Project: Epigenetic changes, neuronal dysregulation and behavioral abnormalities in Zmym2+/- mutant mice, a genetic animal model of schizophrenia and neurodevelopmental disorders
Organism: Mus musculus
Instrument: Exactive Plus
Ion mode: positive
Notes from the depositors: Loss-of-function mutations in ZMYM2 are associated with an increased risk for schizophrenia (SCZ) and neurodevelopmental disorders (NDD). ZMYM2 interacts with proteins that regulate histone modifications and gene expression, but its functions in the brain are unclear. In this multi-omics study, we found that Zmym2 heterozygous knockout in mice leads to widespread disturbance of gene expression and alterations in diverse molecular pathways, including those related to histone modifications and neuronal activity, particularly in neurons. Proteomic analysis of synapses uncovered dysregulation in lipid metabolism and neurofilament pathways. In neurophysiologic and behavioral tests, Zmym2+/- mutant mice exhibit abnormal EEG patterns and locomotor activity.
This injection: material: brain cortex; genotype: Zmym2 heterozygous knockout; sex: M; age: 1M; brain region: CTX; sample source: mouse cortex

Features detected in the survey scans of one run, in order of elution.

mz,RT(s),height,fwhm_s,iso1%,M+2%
331.321,365,1.2e5,3,-,-
348.347,365,9.1e4,3,-,-
243.942,366,7.1e4,22,-,-
392.374,366,7.8e4,3,-,-
399.251,366,1.1e5,148,-,-
421.329,366,7.7e4,7,-,-
342.336,367,8.3e4,4,-,-
771.574,367,5.1e5,3,50,13
626.349,367,2.3e5,3,-,-
524.567,367,9.2e4,27,-,-
449.337,368,5.0e5,3,27,-
279.159,368,2.6e5,4,17,-
803.543,368,8.3e4,2,49,-
429.240,368,2.7e5,4,26,-
627.352,368,9.3e4,3,-,-
416.373,368,1.7e5,13,-,-
357.300,369,1.6e5,6,-,-
421.335,369,7.8e4,11,-,-
457.293,369,7.4e4,6,-,-
367.368,369,1.5e5,3,27,-
358.308,370,3.9e5,4,-,-
413.362,370,8.8e4,7,-,-
497.419,370,1.1e5,22,-,-
399.326,370,8.3e4,3,-,-
552.403,371,1.4e5,4,41,-
385.235,372,2.5e5,36,30,-
354.270,372,2.5e5,32,-,-
450.157,373,1.7e5,30,-,-
367.319,373,1.3e5,4,-,-
566.349,373,1.1e5,29,-,-
356.352,373,9.5e4,6,-,-
388.342,374,5.1e5,3,30,-
259.190,374,1.0e5,3,-,-
429.368,374,8.2e4,3,33,-
369.240,374,7.6e4,29,-,-
351.287,375,1.4e5,4,22,-
369.351,375,1.2e5,4,30,-
401.341,376,2.0e5,5,25,-
337.271,376,8.1e4,31,-,-
324.326,377,7.2e4,4,-,-
449.154,377,7.1e5,83,-,-
395.313,378,5.1e5,4,27,-
373.332,378,1.4e5,3,15,-
367.336,378,1.1e5,4,33,-
548.426,378,9.2e4,6,-,-
464.387,379,1.1e5,3,-,-
427.355,380,1.3e5,3,34,-
312.326,380,1.1e5,4,24,-
400.415,380,7.5e4,4,-,-
422.397,380,7.4e4,3,-,-
467.387,380,1.0e5,2,-,-
383.352,380,1.4e5,10,21,-
437.339,381,1.0e5,3,39,-
567.380,381,7.8e4,3,-,-
236.084,381,7.2e4,25,-,-
397.346,381,7.1e4,3,-,-
468.390,381,7.0e4,6,-,-
421.367,382,1.5e5,5,25,-
461.360,382,3.1e5,3,25,-
405.300,382,2.9e5,10,27,-
470.420,382,2.4e5,6,32,-
427.282,382,1.0e5,11,-,-
473.216,382,7.3e4,4,-,-
439.378,382,3.8e5,4,30,-
355.252,382,1.1e5,3,-,-
329.243,383,2.3e5,3,26,-
391.213,383,1.9e5,4,21,-
383.247,383,1.7e5,4,23,-
514.447,383,1.0e5,26,41,-
484.473,383,8.7e4,3,-,-
589.444,383,7.8e4,5,-,-
414.394,383,7.7e4,9,-,-
537.376,383,7.3e4,6,-,-
459.201,383,7.2e4,5,-,-
323.226,383,2.3e5,4,20,-
519.403,383,1.2e5,7,31,-
408.203,383,1.2e5,3,-,-
419.350,383,1.0e5,5,-,-
397.230,383,9.5e4,4,-,-
607.497,383,9.2e4,3,-,-
533.418,383,8.8e4,12,-,-
629.479,383,1.0e5,3,-,-
405.228,383,9.1e4,4,-,-
421.329,383,7.5e4,4,-,-
432.332,384,9.8e4,3,-,-
394.295,384,9.5e4,73,-,-
397.368,386,1.5e5,9,22,-
343.321,386,1.2e5,9,22,-
578.386,386,9.3e4,8,-,-
571.397,386,3.1e5,4,37,-
355.321,386,2.5e5,6,24,-
688.499,386,9.8e4,4,47,-
566.442,386,8.8e4,4,-,-
372.347,387,8.1e4,12,-,-
367.318,387,5.2e5,5,23,-
403.357,387,1.3e5,4,28,-
345.336,387,1.0e5,4,-,-
638.422,387,1.8e5,3,45,-
441.313,387,7.1e4,4,46,-
385.346,388,4.7e5,4,27,-
546.488,388,2.4e5,4,38,-
511.436,388,1.0e5,19,-,-
367.335,388,7.1e4,4,40,-
334.308,388,1.0e5,4,-,-
312.326,388,4.4e5,4,23,-
417.300,390,8.9e4,10,-,-
410.332,390,8.9e4,9,-,-
409.329,391,3.3e5,8,-,-
371.101,391,1.3e5,6,27,-
577.447,392,1.4e5,7,54,-
615.456,393,8.1e4,4,71,-
378.337,393,8.7e4,4,-,-
571.429,393,8.3e4,3,89,-
385.331,394,2.0e5,6,23,-
549.415,394,1.3e5,4,60,-
593.442,394,9.2e4,5,-,-
421.335,394,7.7e4,9,-,-
527.402,395,9.3e4,3,71,-
339.324,395,9.1e4,3,-,-
396.395,396,3.5e5,3,21,-
718.632,396,1.5e5,3,41,-
701.619,396,1.2e5,3,42,-
437.447,396,1.0e5,3,-,-
690.601,396,8.9e4,3,45,-
397.379,396,7.8e4,3,-,-
321.315,396,5.9e5,3,25,-
398.374,396,2.3e5,3,19,-
303.304,396,7.9e4,2,-,-
445.301,396,8.7e4,2,-,-
383.400,396,7.2e4,3,-,-
505.388,397,1.3e5,5,53,-
414.430,397,1.4e5,4,32,-
347.294,397,1.2e5,3,-,-
483.376,397,8.3e4,2,69,-
746.663,397,6.3e5,3,45,13
436.413,397,1.2e5,3,-,-
725.517,398,8.0e4,3,-,-
494.306,398,7.9e4,3,-,-
425.302,398,6.8e5,4,24,-
418.389,398,6.7e5,3,23,-
729.404,398,1.7e5,3,-,-
423.324,398,8.1e4,6,-,-
269.211,398,7.3e4,48,-,-
795.668,399,3.8e5,3,54,-
295.299,399,1.3e5,3,-,-
827.637,399,7.2e5,4,51,16
730.406,399,7.6e4,3,-,-
435.344,400,1.7e5,7,28,-
397.367,400,1.0e5,6,-,-
478.178,400,2.1e5,3,34,27
411.383,401,1.1e5,10,-,-
453.394,401,2.8e5,6,33,-
475.376,401,1.3e5,5,31,-
420.383,401,1.0e5,5,-,-
288.922,401,9.4e4,66,-,-
435.383,401,8.6e4,5,-,-
459.268,401,7.6e4,9,-,-
518.421,402,1.9e5,10,-,-
444.306,402,7.2e4,10,-,-
628.195,402,5.1e5,3,56,44
452.364,402,2.4e5,10,-,-
293.175,402,2.0e5,10,-,-
492.404,402,1.6e5,11,-,-
441.329,403,8.9e4,11,-,-
855.654,403,7.1e4,7,-,-
656.386,403,8.5e4,9,-,-
445.408,403,7.9e4,10,-,-
411.362,403,7.2e4,3,-,-
443.304,404,5.6e5,11,-,-
606.970,404,9.8e4,8,-,-
419.345,404,1.9e5,12,-,-
799.606,404,9.4e4,12,-,-
419.353,404,8.2e4,10,-,-
302.938,404,1.0e5,65,-,-
854.651,405,1.1e5,8,-,-
568.192,405,2.1e5,3,48,32
771.575,405,9.3e4,10,-,-
552.483,405,7.9e4,3,38,-
275.164,405,2.7e5,10,-,-
419.338,405,1.5e5,7,-,-
525.451,406,1.0e5,18,-,-
606.468,406,1.3e5,7,-,-
508.458,406,8.5e4,4,-,-
425.339,407,5.0e5,4,32,8
319.928,407,7.3e4,64,-,-
385.346,407,1.7e5,4,31,-
843.647,407,7.6e4,4,67,-
638.422,407,1.2e5,3,45,-
420.405,407,1.1e5,4,-,-
464.431,407,9.7e4,4,-,-
444.405,408,2.0e5,16,-,-
359.352,408,9.0e4,2,-,-
376.378,408,7.5e4,4,-,-
400.352,409,9.9e4,10,-,-
580.434,411,1.5e5,3,-,-
385.331,411,1.9e5,9,21,-
792.767,411,7.6e4,2,-,-
489.313,412,1.7e5,3,29,-
409.368,412,9.2e4,10,39,-
512.504,415,6.0e5,3,39,9
652.437,415,2.9e5,3,40,11
399.362,415,1.7e5,3,-,-
416.389,415,8.5e4,4,34,-
464.373,416,2.0e5,13,-,-
455.313,417,4.4e5,14,33,-
635.489,418,1.3e5,7,-,-
423.345,418,1.6e5,5,-,-
635.991,419,8.6e4,7,-,-
399.347,420,4.1e5,5,26,-
467.410,420,2.4e5,5,-,-
425.399,420,1.0e5,10,-,-
498.452,420,1.3e5,13,44,-
449.399,420,8.3e4,6,-,-
488.395,421,2.5e5,4,-,-
236.059,421,7.8e4,51,-,-
493.350,421,1.1e5,5,38,-
489.392,421,1.1e5,6,-,-
468.414,421,7.4e4,5,-,-
367.336,422,1.8e5,3,35,-
459.424,422,7.1e4,9,-,-
539.467,423,8.7e4,20,-,-
405.313,427,1.4e5,3,28,-
446.420,427,8.2e4,4,-,-
451.148,427,7.1e4,41,-,-
383.331,427,5.3e5,4,30,-
437.360,428,4.2e5,7,30,-
383.352,428,3.2e5,6,27,-
400.378,428,1.3e5,8,30,-
405.334,428,1.1e5,5,-,-
664.510,428,1.3e5,7,32,-
395.351,428,1.1e5,4,-,-
371.399,429,1.4e5,3,23,-
939.596,429,1.4e5,3,65,-
362.339,430,2.8e5,3,27,-
955.570,430,9.3e4,3,64,27
665.012,430,8.8e4,9,48,-
575.423,430,7.3e4,5,-,-
934.640,430,1.6e5,3,65,-
498.346,434,1.7e5,9,37,-
503.301,434,1.7e5,11,36,-
479.371,434,1.3e5,7,32,-
463.376,435,2.6e5,7,-,-
397.415,435,1.4e5,3,35,-
388.355,435,3.4e5,3,28,-
426.393,435,9.2e4,9,-,-
367.336,435,1.2e5,4,-,-
439.355,435,1.1e5,4,29,-
270.977,436,1.0e5,64,-,-
425.215,436,2.6e5,87,-,-
385.346,437,6.4e5,3,32,-
407.329,438,1.7e5,3,-,-
446.421,438,9.3e4,4,28,-
432.405,438,3.0e5,4,26,-
415.378,439,2.9e5,4,15,-
650.443,439,9.1e4,4,44,-
503.407,439,7.2e4,16,-,-
453.334,439,1.3e5,4,-,-
694.032,439,8.4e4,8,-,-
693.531,440,9.7e4,10,-,-
449.360,441,6.7e5,3,-,-
458.421,441,3.4e5,4,29,-
444.405,441,4.8e5,4,30,-
429.373,443,9.6e4,4,28,-
478.389,443,3.1e5,4,31,-
226.951,443,9.5e4,66,-,-
485.303,443,9.2e4,4,34,-
467.292,444,1.1e5,3,40,-
445.310,444,1.0e5,3,43,-
494.566,446,8.8e4,6,-,-
540.535,447,5.0e5,6,38,9
236.084,447,8.2e4,41,-,-
702.213,448,3.5e5,3,65,49
414.394,448,1.0e5,6,-,-
397.368,449,2.5e5,13,27,-
477.392,449,1.6e5,11,-,-
462.147,449,1.6e5,6,-,-
798.564,449,1.4e5,7,62,-
435.345,449,1.2e5,13,-,-
814.559,449,8.6e4,4,-,-
556.493,449,2.2e5,10,-,-
836.544,449,1.3e5,9,60,-
792.575,449,1.3e5,4,67,-
521.457,449,1.1e5,8,-,-
454.425,449,9.2e4,4,-,-
774.564,449,8.9e4,10,58,-
627.539,449,7.8e4,11,-,-
423.383,449,7.7e4,9,-,-
416.337,449,7.4e4,11,-,-
670.561,449,7.3e4,11,-,-
341.305,449,3.0e5,13,23,-
542.478,449,2.4e5,9,39,-
441.394,449,2.1e5,8,-,-
612.520,449,2.0e5,11,-,-
437.399,449,1.8e5,7,-,-
497.420,449,1.4e5,9,-,-
332.288,449,1.3e5,11,-,-
626.500,449,1.2e5,10,-,-
419.388,449,1.1e5,5,-,-
379.320,449,1.1e5,7,-,-
414.367,449,1.1e5,6,-,-
427.342,449,9.7e4,8,-,-
395.352,449,8.6e4,9,-,-
567.463,449,7.8e4,9,-,-
549.488,449,7.8e4,9,-,-
391.357,449,7.4e4,9,-,-
354.373,449,7.3e4,3,-,-
608.465,449,5.8e5,3,-,-
425.363,449,2.2e5,23,28,-
439.378,449,2.1e5,12,29,-
598.505,449,1.9e5,10,-,-
654.566,449,1.6e5,11,52,-
473.439,449,1.5e5,6,-,-
570.474,449,1.5e5,10,-,-
582.509,449,1.4e5,17,-,-
472.400,449,1.3e5,10,-,-
682.562,449,1.2e5,10,58,-
640.515,449,1.2e5,10,-,-
654.531,449,1.2e5,10,-,-
444.368,449,1.0e5,12,-,-
537.452,449,9.8e4,10,-,-
598.469,449,9.3e4,10,-,-
495.404,449,9.2e4,10,-,-
642.531,449,9.1e4,8,-,-
553.197,449,8.7e4,3,-,-
610.469,449,8.5e4,9,-,-
570.437,449,7.9e4,12,-,-
585.491,449,7.8e4,3,-,-
399.311,449,7.4e4,6,-,-
525.415,449,7.3e4,8,-,-
776.580,450,2.7e5,6,52,17
553.483,450,2.2e5,8,-,-
416.373,450,1.7e5,10,-,-
556.458,450,1.5e5,10,39,-
397.331,450,1.5e5,12,-,-
483.404,450,1.4e5,8,-,-
822.565,450,1.1e5,5,66,-
343.284,450,1.0e5,10,-,-
568.457,450,8.8e4,18,-,-
435.383,450,8.4e4,11,-,-
330.300,450,8.3e4,22,-,-
381.336,450,8.0e4,10,-,-
367.321,450,7.9e4,13,-,-
577.482,450,7.7e4,10,-,-
614.500,450,7.5e4,9,-,-
623.524,450,7.4e4,4,-,-
752.603,450,7.1e4,11,-,-
399.347,450,2.7e5,10,27,-
383.316,450,1.4e5,11,-,-
314.277,450,1.1e5,11,-,-
609.508,450,9.2e4,8,-,-
463.414,450,8.6e4,9,-,-
374.326,450,8.3e4,9,-,-
563.467,450,7.6e4,10,-,-
824.696,450,7.4e4,2,-,-
405.373,450,7.2e4,10,-,-
585.528,450,7.1e4,11,-,-
385.331,450,2.3e5,8,24,-
458.384,450,9.8e4,10,-,-
985.868,450,7.9e4,2,192,-
452.355,450,7.6e4,4,-,-
493.388,450,7.1e4,11,-,-
556.422,450,7.1e4,11,-,-
795.699,450,6.9e5,3,69,23
404.389,450,3.2e5,3,34,-
387.362,450,3.2e5,4,27,-
453.350,450,2.9e5,5,42,-
609.469,450,2.2e5,4,-,-
552.197,450,2.0e5,3,-,-
626.535,450,1.8e5,11,-,-
792.691,450,1.8e5,3,133,-
401.377,450,1.7e5,4,-,-
514.447,450,1.6e5,10,-,-
523.472,450,1.4e5,7,-,-
441.358,450,1.3e5,8,-,-
259.242,450,1.1e5,3,-,-
327.289,450,1.1e5,13,-,-
599.508,450,1.1e5,8,76,-
355.284,450,1.0e5,14,-,-
233.226,450,9.3e4,4,-,-
407.314,450,8.9e4,12,-,-
395.315,450,7.5e4,9,-,-
229.195,450,7.1e4,3,-,-
243.211,451,3.2e5,4,15,-
386.378,451,1.5e5,4,37,-
469.389,451,1.4e5,9,-,-
287.273,451,1.3e5,3,-,-
523.436,451,1.2e5,10,-,-
393.336,451,1.1e5,10,-,-
477.430,451,1.1e5,6,-,-
479.409,451,1.1e5,7,-,-
430.353,451,1.0e5,11,-,-
285.258,451,1.0e5,3,-,-
313.288,451,9.8e4,3,-,-
554.195,451,9.3e4,2,-,-
652.551,451,9.3e4,14,-,-
247.242,451,9.0e4,3,-,-
329.268,451,8.9e4,9,-,-
493.425,451,8.5e4,9,-,-
529.465,451,8.2e4,9,-,-
496.445,451,7.2e4,10,-,-
